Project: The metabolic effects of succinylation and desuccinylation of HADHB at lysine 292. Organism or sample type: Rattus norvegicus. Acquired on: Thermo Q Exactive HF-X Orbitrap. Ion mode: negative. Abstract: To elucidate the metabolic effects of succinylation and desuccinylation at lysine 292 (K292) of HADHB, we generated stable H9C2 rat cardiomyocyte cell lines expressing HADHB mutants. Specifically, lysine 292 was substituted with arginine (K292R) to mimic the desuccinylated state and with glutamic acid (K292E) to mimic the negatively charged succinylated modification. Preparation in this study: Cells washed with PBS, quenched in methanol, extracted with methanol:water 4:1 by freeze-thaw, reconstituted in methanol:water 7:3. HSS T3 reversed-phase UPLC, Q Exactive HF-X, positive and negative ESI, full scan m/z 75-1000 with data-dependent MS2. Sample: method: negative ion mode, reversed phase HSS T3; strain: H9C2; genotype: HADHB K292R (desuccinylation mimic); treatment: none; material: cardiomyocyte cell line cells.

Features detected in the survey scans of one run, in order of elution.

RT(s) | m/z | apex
390 | 280.186 | 7.6e5
390 | 251.114 | 6.4e5
390 | 312.226 | 5.6e5
390 | 104.034 | 4.9e5
390 | 114.019 | 4.8e5
390 | 313.203 | 4.7e5
391 | 353.181 | 1.9e6
391 | 181.159 | 1.2e6
391 | 277.145 | 1.0e6
391 | 233.103 | 9.5e5
391 | 379.317 | 9.0e5
391 | 329.136 | 8.3e5
391 | 374.064 | 8.0e5
391 | 365.266 | 7.9e5
392 | 478.294 | 4.9e6
392 | 225.149 | 3.0e6
392 | 167.019 | 2.6e6
392 | 857.519 | 1.7e6
392 | 208.098 | 1.5e6
392 | 241.144 | 1.3e6
392 | 327.217 | 1.3e6
392 | 819.589 | 1.3e6
392 | 253.180 | 9.8e5
392 | 828.579 | 6.4e5
392 | 435.286 | 5.8e5
392 | 357.229 | 5.4e5
392 | 95.024 | 4.8e5
392 | 231.160 | 5.0e6
392 | 263.164 | 3.1e6
392 | 413.197 | 2.9e6
392 | 235.169 | 1.8e6
392 | 824.587 | 1.6e6
392 | 390.077 | 1.4e6
392 | 253.144 | 1.3e6
392 | 329.233 | 8.4e5
392 | 892.608 | 7.6e5
393 | 527.241 | 2.5e6
394 | 450.177 | 6.7e5
394 | 140.034 | 4.8e5
395 | 720.495 | 3.7e6
395 | 454.322 | 3.7e6
395 | 303.233 | 2.9e6
395 | 477.279 | 2.0e6
395 | 325.201 | 1.9e6
395 | 438.264 | 1.3e6
395 | 257.211 | 1.3e6
395 | 207.139 | 1.2e6
395 | 301.016 | 1.1e6
395 | 225.051 | 1.0e6
395 | 219.139 | 1.0e6
395 | 734.513 | 9.7e5
395 | 413.320 | 9.1e5
395 | 695.345 | 8.3e5
395 | 309.206 | 7.3e5
395 | 83.170 | 7.0e5
395 | 256.191 | 7.0e5
395 | 466.294 | 6.6e5
395 | 271.228 | 6.5e5
395 | 269.175 | 6.1e5
395 | 299.222 | 5.9e5
395 | 659.511 | 4.7e5
395 | 166.016 | 4.5e5
395 | 774.544 | 3.8e6
395 | 772.525 | 3.6e6
395 | 241.180 | 3.2e6
395 | 311.223 | 2.8e6
395 | 351.084 | 1.9e6
395 | 740.523 | 1.8e6
395 | 286.184 | 1.7e6
395 | 540.327 | 1.7e6
395 | 775.537 | 1.7e6
395 | 346.227 | 1.6e6
395 | 834.526 | 1.6e6
395 | 98.826 | 1.3e6
395 | 570.321 | 1.3e6
395 | 769.502 | 1.3e6
395 | 738.515 | 1.2e6
395 | 745.502 | 1.1e6
395 | 152.001 | 8.8e5
395 | 325.132 | 7.4e5
395 | 97.039 | 7.2e5
395 | 281.211 | 5.9e5
396 | 235.134 | 4.4e6
396 | 135.894 | 3.1e6
396 | 751.547 | 1.2e6
396 | 295.263 | 1.0e6
396 | 89.027 | 7.4e5
397 | 585.305 | 1.6e6
398 | 125.068 | 7.0e5
398 | 437.270 | 4.0e6
398 | 183.138 | 2.8e6
398 | 937.614 | 2.8e6
398 | 578.345 | 2.8e6
398 | 174.015 | 2.4e6
398 | 534.310 | 2.1e6
398 | 97.075 | 2.0e6
398 | 487.289 | 2.0e6
398 | 602.344 | 1.8e6
398 | 97.299 | 9.3e5
399 | 549.366 | 5.3e6
399 | 109.087 | 5.2e6
399 | 433.316 | 4.8e6
399 | 872.678 | 3.5e6
399 | 109.334 | 3.3e6
399 | 109.338 | 2.3e6
399 | 137.891 | 1.2e6
400 | 349.055 | 4.5e6
400 | 132.899 | 1.4e6
400 | 550.368 | 1.2e6
400 | 243.010 | 1.1e6
401 | 509.352 | 3.1e6
401 | 78.269 | 1.2e6
401 | 94.979 | 3.8e6
401 | 257.176 | 3.2e6
401 | 243.062 | 1.3e6
401 | 285.116 | 1.2e6
401 | 233.117 | 1.0e6
401 | 211.080 | 9.4e5
401 | 327.217 | 7.8e5
402 | 838.694 | 3.0e6
402 | 229.181 | 1.5e6
402 | 188.951 | 1.1e6
402 | 371.244 | 1.1e6
403 | 277.144 | 2.9e6
403 | 464.276 | 2.5e6
403 | 482.306 | 1.5e6
403 | 377.012 | 1.1e6
403 | 417.377 | 7.7e5
403 | 197.020 | 5.9e5
404 | 223.097 | 2.4e6
404 | 422.266 | 2.1e6
404 | 842.594 | 1.6e6
404 | 721.503 | 1.3e6
404 | 687.548 | 1.2e6
404 | 716.525 | 1.1e6
404 | 156.990 | 9.1e5
404 | 116.971 | 8.2e5
404 | 142.019 | 6.7e5
404 | 792.570 | 2.0e6
404 | 267.195 | 1.9e6
404 | 617.272 | 1.2e6
404 | 759.562 | 1.1e6
404 | 211.170 | 9.6e5
404 | 510.285 | 9.3e5
404 | 401.344 | 9.0e5
404 | 465.319 | 8.8e5
404 | 297.207 | 7.7e5
404 | 392.287 | 7.5e5
404 | 814.562 | 7.1e5
404 | 117.055 | 6.8e5
404 | 819.589 | 6.7e5
404 | 84.990 | 6.7e5
404 | 257.211 | 6.6e5
404 | 297.280 | 6.4e5
404 | 281.106 | 6.4e5
404 | 139.075 | 6.1e5
404 | 130.050 | 5.1e5
404 | 152.034 | 4.7e5
404 | 448.062 | 4.5e5
404 | 80.279 | 4.4e5
405 | 299.222 | 2.8e6
405 | 307.189 | 1.5e6
405 | 325.239 | 1.1e6
405 | 231.139 | 6.7e5
405 | 307.121 | 6.4e5
405 | 241.217 | 5.2e5
405 | 293.159 | 5.2e5
406 | 510.495 | 3.1e6
406 | 343.168 | 2.0e6
406 | 509.494 | 2.0e6
406 | 511.500 | 1.8e6
406 | 775.541 | 1.2e6
406 | 738.515 | 1.1e6
406 | 561.491 | 9.4e5
406 | 325.132 | 9.3e5
406 | 591.464 | 8.9e5
406 | 559.483 | 8.0e5
406 | 789.535 | 7.0e5
406 | 247.218 | 6.9e5
406 | 135.044 | 5.2e5
406 | 159.029 | 4.8e5
406 | 245.176 | 4.4e5
407 | 309.153 | 4.9e6
407 | 582.518 | 3.2e6
407 | 353.108 | 1.5e6
407 | 323.186 | 9.8e5
407 | 581.515 | 9.6e5
407 | 391.065 | 8.4e5
407 | 460.285 | 8.1e5
407 | 314.252 | 4.8e5
407 | 351.184 | 4.6e5
407 | 375.042 | 2.3e6
407 | 383.206 | 1.8e6
407 | 494.252 | 1.6e6
407 | 432.032 | 1.1e6
407 | 421.368 | 7.3e5
407 | 300.026 | 7.1e5
407 | 379.318 | 5.4e5
407 | 269.120 | 5.2e5
407 | 342.246 | 4.7e5
407 | 199.133 | 4.6e5
408 | 273.135 | 1.3e6
408 | 263.165 | 9.2e5
408 | 333.155 | 7.7e5
408 | 279.091 | 7.6e5
408 | 835.536 | 7.4e5
408 | 433.033 | 6.7e5
408 | 253.181 | 6.5e5
409 | 283.226 | 2.0e6
409 | 530.302 | 1.1e6
409 | 335.295 | 6.5e5
409 | 341.270 | 5.2e5
409 | 237.091 | 5.2e5
409 | 157.061 | 4.7e5
409 | 243.160 | 4.5e5
409 | 86.024 | 4.4e5
410 | 750.531 | 2.4e6
410 | 215.164 | 1.6e6
410 | 97.040 | 1.4e6
410 | 600.318 | 9.5e5
410 | 233.190 | 7.3e5
410 | 115.075 | 5.6e5
410 | 185.081 | 5.5e5
410 | 253.217 | 4.1e5
410 | 197.154 | 2.8e6
410 | 448.281 | 1.3e6
410 | 220.170 | 1.2e6
410 | 113.034 | 9.1e5
410 | 325.202 | 7.4e5
410 | 129.038 | 5.9e5
411 | 301.016 | 5.3e6
411 | 83.024 | 3.9e6
411 | 541.083 | 3.7e6
411 | 91.021 | 3.3e6
411 | 431.030 | 2.7e6
411 | 98.024 | 2.6e6
411 | 257.131 | 1.6e6
411 | 449.045 | 1.3e6
411 | 499.070 | 1.3e6
411 | 323.223 | 1.3e6
411 | 99.008 | 1.1e6
411 | 501.069 | 1.0e6
411 | 463.095 | 1.0e6
411 | 751.547 | 9.8e5
411 | 78.958 | 9.1e5
411 | 118.931 | 7.5e5
411 | 569.270 | 7.3e5
411 | 281.211 | 7.1e5
411 | 95.024 | 7.0e5
411 | 445.084 | 6.6e5
411 | 137.035 | 6.3e5
411 | 763.522 | 6.1e5
411 | 421.272 | 6.1e5
411 | 190.948 | 5.8e5
411 | 294.981 | 5.2e5
411 | 312.225 | 5.1e5
411 | 75.008 | 5.0e5
411 | 114.018 | 4.4e5
412 | 106.980 | 4.1e6
412 | 528.309 | 3.8e6
412 | 241.038 | 3.0e6
412 | 247.188 | 2.6e6
412 | 316.935 | 1.3e6
412 | 167.019 | 1.2e6
412 | 734.513 | 9.3e5
412 | 374.258 | 8.9e5
412 | 230.986 | 7.4e5
412 | 698.516 | 7.2e5
412 | 868.611 | 7.1e5
412 | 375.340 | 7.0e5
412 | 89.027 | 6.7e5
412 | 83.170 | 5.9e5
412 | 509.019 | 5.8e5
412 | 305.189 | 5.5e5
412 | 251.128 | 4.5e5
413 | 738.504 | 1.1e6
413 | 600.326 | 9.6e5
413 | 226.996 | 8.4e5
413 | 368.362 | 6.2e5
413 | 274.891 | 5.3e5
413 | 243.196 | 2.0e6
413 | 241.056 | 1.0e6
413 | 259.191 | 9.4e5
413 | 365.267 | 7.0e5
413 | 544.265 | 6.5e5
413 | 130.992 | 4.7e5
414 | 247.170 | 4.6e6
414 | 834.526 | 9.1e5
415 | 250.181 | 4.5e5
416 | 285.243 | 5.1e6
416 | 357.012 | 2.8e6
416 | 380.319 | 2.5e6
416 | 343.169 | 2.4e6
416 | 409.023 | 2.2e6
416 | 367.358 | 2.1e6
416 | 343.285 | 1.6e6
416 | 568.265 | 1.4e6
416 | 506.324 | 1.2e6
416 | 377.039 | 1.1e6
416 | 393.336 | 8.9e5
416 | 130.050 | 5.5e5
416 | 93.263 | 5.4e5
416 | 93.260 | 5.0e5
416 | 438.298 | 4.2e6
416 | 433.064 | 3.8e6
416 | 297.279 | 1.8e6
416 | 118.040 | 1.7e6
416 | 284.252 | 8.3e5
416 | 173.081 | 7.9e5
416 | 104.946 | 4.8e5
417 | 280.983 | 2.5e6
417 | 277.145 | 2.5e6
417 | 307.122 | 2.1e6
417 | 510.996 | 1.8e6
417 | 567.537 | 1.4e6
417 | 251.060 | 1.4e6
417 | 620.288 | 1.0e6
417 | 601.053 | 1.0e6
417 | 475.288 | 1.0e6
417 | 736.526 | 8.5e5
417 | 432.310 | 5.9e5
417 | 714.511 | 5.6e5
417 | 171.040 | 4.4e5
418 | 371.064 | 3.8e6
418 | 330.264 | 3.7e6
418 | 244.984 | 3.7e6
418 | 230.154 | 3.1e6
418 | 619.285 | 3.0e6
418 | 344.978 | 2.7e6
418 | 395.289 | 8.0e5
418 | 740.523 | 6.4e5
418 | 389.077 | 3.8e5
419 | 329.268 | 1.1e6
419 | 337.132 | 7.9e5
419 | 796.523 | 3.7e5
419 | 509.352 | 5.1e5
420 | 211.170 | 2.0e6
420 | 300.199 | 7.6e5
420 | 393.373 | 5.3e5
420 | 114.019 | 5.2e5
420 | 117.055 | 4.8e5
421 | 325.311 | 1.3e6
421 | 617.082 | 1.1e6
421 | 795.511 | 7.2e5
421 | 251.111 | 6.1e5
421 | 141.923 | 5.6e5
421 | 376.039 | 4.8e5
421 | 130.992 | 4.3e5
421 | 136.898 | 4.2e5
421 | 474.320 | 4.0e5
422 | 148.993 | 2.6e6
422 | 201.956 | 1.5e6
422 | 466.296 | 1.4e6
422 | 357.077 | 1.2e6
422 | 574.496 | 1.1e6
422 | 791.551 | 7.4e5
422 | 100.003 | 7.2e5
422 | 310.282 | 6.0e5
422 | 197.020 | 5.9e5
422 | 339.254 | 5.7e5
422 | 85.003 | 5.5e5
422 | 334.205 | 5.3e5
422 | 523.126 | 4.9e5
422 | 182.009 | 4.5e5
422 | 558.298 | 3.8e5
422 | 196.036 | 3.5e5
422 | 225.062 | 4.9e6
422 | 205.159 | 3.6e6
422 | 243.195 | 2.3e6
422 | 103.002 | 2.0e6
422 | 423.073 | 1.7e6
422 | 150.007 | 1.4e6
422 | 115.003 | 1.4e6
422 | 223.170 | 1.2e6
422 | 387.097 | 1.2e6
422 | 107.984 | 1.2e6
422 | 151.006 | 1.2e6
422 | 691.103 | 8.5e5
422 | 122.975 | 7.9e5
422 | 834.538 | 6.4e5
422 | 157.013 | 5.8e5
422 | 435.287 | 5.7e5
422 | 421.271 | 5.7e5
422 | 287.222 | 5.6e5
422 | 444.315 | 5.4e5
422 | 339.198 | 5.2e5
422 | 357.301 | 4.5e5
422 | 791.479 | 4.3e5
422 | 125.023 | 4.3e5
422 | 767.546 | 4.2e5
422 | 139.003 | 4.2e5
422 | 156.029 | 4.0e5
423 | 145.051 | 5.2e6
423 | 132.899 | 4.3e6
423 | 129.018 | 2.6e6
423 | 109.040 | 2.5e6
423 | 133.051 | 2.5e6
423 | 92.024 | 2.4e6
423 | 163.062 | 2.2e6
423 | 432.277 | 2.1e6
